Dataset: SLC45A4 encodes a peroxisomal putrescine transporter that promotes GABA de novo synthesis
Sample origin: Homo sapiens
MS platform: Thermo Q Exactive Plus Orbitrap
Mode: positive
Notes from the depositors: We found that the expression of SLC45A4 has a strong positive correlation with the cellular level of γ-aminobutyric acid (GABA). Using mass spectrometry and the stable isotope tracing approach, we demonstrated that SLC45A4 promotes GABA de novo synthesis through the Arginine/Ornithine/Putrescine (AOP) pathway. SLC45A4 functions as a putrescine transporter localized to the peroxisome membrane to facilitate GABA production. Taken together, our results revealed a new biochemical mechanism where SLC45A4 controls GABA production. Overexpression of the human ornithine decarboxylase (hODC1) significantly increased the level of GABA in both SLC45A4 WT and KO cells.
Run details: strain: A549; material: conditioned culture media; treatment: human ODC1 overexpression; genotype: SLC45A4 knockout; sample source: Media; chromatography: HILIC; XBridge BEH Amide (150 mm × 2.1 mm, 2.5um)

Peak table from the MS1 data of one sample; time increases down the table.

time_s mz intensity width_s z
316 477.310 4.4e4 3 -
316 266.173 4.1e4 4 -
316 355.233 3.9e4 6 -
316 194.997 5.2e4 33 -
317 652.411 4.0e4 4 -
317 226.045 4.0e4 4 -
318 694.422 9.8e4 10 -
318 163.100 7.0e4 11 -
318 476.307 1.5e5 11 -
318 628.383 1.4e5 10 2
318 606.871 9.0e4 11 -
318 301.205 7.1e4 29 -
318 716.435 5.9e4 10 2
318 282.119 4.9e4 29 -
318 584.357 1.6e5 11 -
318 540.330 1.3e5 12 2
318 672.409 1.2e5 9 2
318 562.845 7.5e4 12 -
318 518.819 6.8e4 10 -
318 738.448 4.4e4 7 -
318 327.201 4.0e4 6 -
319 650.396 1.5e5 11 1
319 185.165 7.6e4 14 -
319 460.276 3.8e4 24 -
319 305.158 4.9e4 35 -
319 250.058 4.3e4 51 -
319 218.108 4.2e4 14 -
319 220.044 4.1e4 24 -
320 261.131 1.0e5 27 -
320 80.948 4.1e4 24 -
320 584.858 9.9e4 10 -
320 496.806 4.5e4 10 -
321 606.370 1.6e5 11 -
321 650.897 8.2e4 11 -
321 562.343 1.6e5 12 -
321 323.197 5.4e4 39 -
321 694.924 5.3e4 10 -
321 496.304 9.3e4 13 -
321 322.213 7.3e4 14 -
321 234.170 5.8e4 92 -
321 452.278 5.5e4 15 -
321 268.175 4.4e4 201 -
321 253.175 3.9e4 10 -
322 474.291 9.5e4 14 -
322 107.967 1.5e5 67 -
322 518.317 1.4e5 12 -
322 174.113 1.0e5 12 -
322 195.114 6.1e4 6 -
322 253.044 1.0e5 79 -
322 607.373 4.2e4 7 -
323 232.047 5.3e4 65 -
323 149.084 4.1e4 13 -
323 202.001 6.4e4 50 -
323 430.265 5.6e4 28 -
324 275.110 8.3e4 29 -
324 157.974 1.3e5 48 -
324 128.954 1.4e5 24 -
324 416.249 5.3e4 48 -
324 247.004 4.6e4 16 -
325 199.039 9.5e4 49 -
325 156.102 4.0e4 22 -
325 183.062 6.0e4 45 -
325 402.234 5.4e4 33 -
325 267.144 4.4e4 47 -
325 216.028 4.0e4 13 -
325 213.153 4.0e4 19 -
325 178.123 1.5e5 125 -
326 239.978 5.1e4 37 -
326 262.982 8.9e4 22 -
326 184.057 5.6e4 23 -
326 183.161 5.1e4 21 -
327 184.046 1.1e5 45 -
327 280.954 5.9e4 22 -
327 253.128 5.1e4 36 -
327 256.024 5.0e4 20 -
327 76.076 4.2e4 27 -
327 597.912 3.8e4 6 -
328 124.024 5.2e4 47 -
328 202.994 1.6e5 50 -
328 200.034 1.1e5 25 -
328 218.034 5.6e4 44 -
328 230.186 5.6e4 10 -
328 186.995 5.1e4 23 -
328 451.288 4.3e4 16 -
328 155.082 3.8e4 2 -
328 185.021 7.3e4 46 -
328 309.217 6.5e4 28 -
328 111.017 5.1e4 25 -
328 206.028 4.8e4 24 -
328 256.014 4.8e4 32 -
329 203.934 5.9e4 23 -
329 319.136 4.7e4 14 -
329 141.983 6.9e4 51 -
329 115.076 4.2e4 7 -
330 225.072 1.1e5 49 -
330 393.265 4.5e4 8 -
330 136.149 6.6e4 9 -
330 160.097 6.2e4 16 -
330 135.131 5.5e4 10 -
330 139.018 4.2e4 20 -
